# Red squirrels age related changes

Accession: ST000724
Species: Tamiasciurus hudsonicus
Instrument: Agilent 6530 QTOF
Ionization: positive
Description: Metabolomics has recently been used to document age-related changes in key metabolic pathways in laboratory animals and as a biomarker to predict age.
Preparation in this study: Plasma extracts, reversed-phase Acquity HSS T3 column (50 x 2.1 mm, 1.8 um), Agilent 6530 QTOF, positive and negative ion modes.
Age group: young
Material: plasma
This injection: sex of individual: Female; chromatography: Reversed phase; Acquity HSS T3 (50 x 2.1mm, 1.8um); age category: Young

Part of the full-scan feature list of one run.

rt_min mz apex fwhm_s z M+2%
23.76 820.549 4.5e3 6 1 -
23.76 785.523 3.7e3 4 - -
23.76 144.969 3.6e3 11 - -
23.76 634.481 2.8e3 5 - -
23.77 379.245 1.2e4 4 2 -
23.77 378.243 4.7e3 3 - -
23.77 636.455 3.6e3 4 1 -
23.77 375.743 2.8e3 3 - -
23.77 758.553 2.6e3 14 - -
23.78 971.739 8.5e3 3 1 33
23.78 492.409 8.0e3 4 1 -
23.78 822.562 7.1e3 8 1 -
23.78 520.440 6.9e3 4 1 -
23.78 475.378 5.3e3 3 - -
23.78 791.530 3.8e3 5 1 -
23.78 808.574 2.7e3 21 1 -
23.78 664.482 2.7e3 4 - -
23.78 644.422 2.5e3 2 - -
23.78 656.462 2.3e3 4 - -
23.79 884.606 7.3e3 4 1 -
23.79 776.541 7.6e3 5 - -
23.79 848.580 4.6e3 6 1 -
23.79 800.570 4.4e3 5 - -
23.79 801.550 4.0e3 3 1 -
23.79 777.532 3.5e3 11 - -
23.79 415.747 3.2e3 4 2 -
23.79 846.560 2.9e3 10 - -
23.79 816.509 2.7e3 6 1 -
23.79 854.517 2.7e3 4 1 61
23.79 862.610 2.5e3 3 1 -
23.79 128.957 2.4e3 11 - -
23.79 146.956 2.3e3 5 - -
23.80 389.257 3.2e3 4 2 -
23.80 805.542 2.5e3 6 - -
23.81 142.991 8.6e3 57 - -
23.81 406.759 6.0e3 4 2 -
23.81 731.570 4.6e3 4 1 -
23.81 409.768 3.9e3 4 2 -
23.81 753.549 3.4e3 6 - -
23.81 201.009 2.6e3 41 - -
23.81 410.772 2.3e3 3 - -
23.82 159.982 7.5e3 56 - -
23.82 138.972 4.9e3 57 - -
23.82 92.967 3.0e3 55 - -
23.82 146.959 2.4e3 10 - -
23.83 738.549 1.2e4 4 1 25
23.83 901.726 8.5e3 20 1 28
23.83 677.557 3.9e3 4 1 -
23.83 110.009 3.4e3 41 - -
23.83 188.980 3.3e3 6 - -
23.83 599.431 2.3e3 3 - -
23.84 699.547 4.3e3 4 - -
23.86 779.535 1.1e4 4 1 -
23.86 784.505 1.0e4 3 1 -
23.86 393.757 9.0e3 4 2 -
23.86 778.538 8.4e3 5 - -
23.86 769.504 7.6e3 3 1 55
23.86 708.531 6.7e3 2 2 -
23.86 373.244 6.6e3 4 2 -
23.86 559.395 6.2e3 3 2 -
23.86 773.517 5.9e3 3 - -
23.86 801.533 5.1e3 2 - -
23.86 372.246 3.2e3 4 - -
23.86 390.255 2.5e3 6 2 -
23.86 764.520 2.4e3 3 1 -
23.87 481.369 1.5e4 3 1 14
23.87 741.552 1.4e4 3 1 -
23.87 394.756 5.6e3 4 2 -
23.87 379.261 4.6e3 3 2 -
23.87 762.563 4.3e3 6 - -
23.87 374.243 3.8e3 4 2 -
23.87 781.514 3.7e3 2 - -
23.87 763.530 3.5e3 3 - -
23.87 717.529 2.6e3 2 2 -
23.87 793.493 2.6e3 3 - -
23.87 828.548 2.4e3 5 - -
23.87 749.556 2.3e3 4 - -
23.88 459.388 4.2e3 3 - -
23.88 827.547 2.8e3 5 - -
23.89 637.953 4.0e3 2 - -
23.89 170.983 2.4e3 7 - -
23.89 727.571 9.1e3 3 1 -
23.89 629.343 3.1e3 3 - -
23.90 649.328 1.4e4 4 1 49
23.90 585.359 1.1e4 4 1 22
23.90 322.679 1.1e4 3 - -
23.90 578.449 1.1e4 3 1 -
23.90 631.352 9.5e3 3 - -
23.90 313.691 8.7e3 8 2 -
23.90 189.638 7.4e3 3 2 -
23.90 442.322 6.3e3 3 2 -
23.90 74.097 6.2e3 4 - -
23.90 323.676 5.7e3 4 2 -
23.90 627.342 5.2e3 2 - -
23.90 606.482 4.6e3 2 1 -
23.90 910.645 4.6e3 2 2 -
23.90 647.329 3.4e3 4 - -
23.90 321.680 2.9e3 3 - -
23.90 343.192 2.9e3 4 - -
23.90 335.191 2.3e3 7 - -
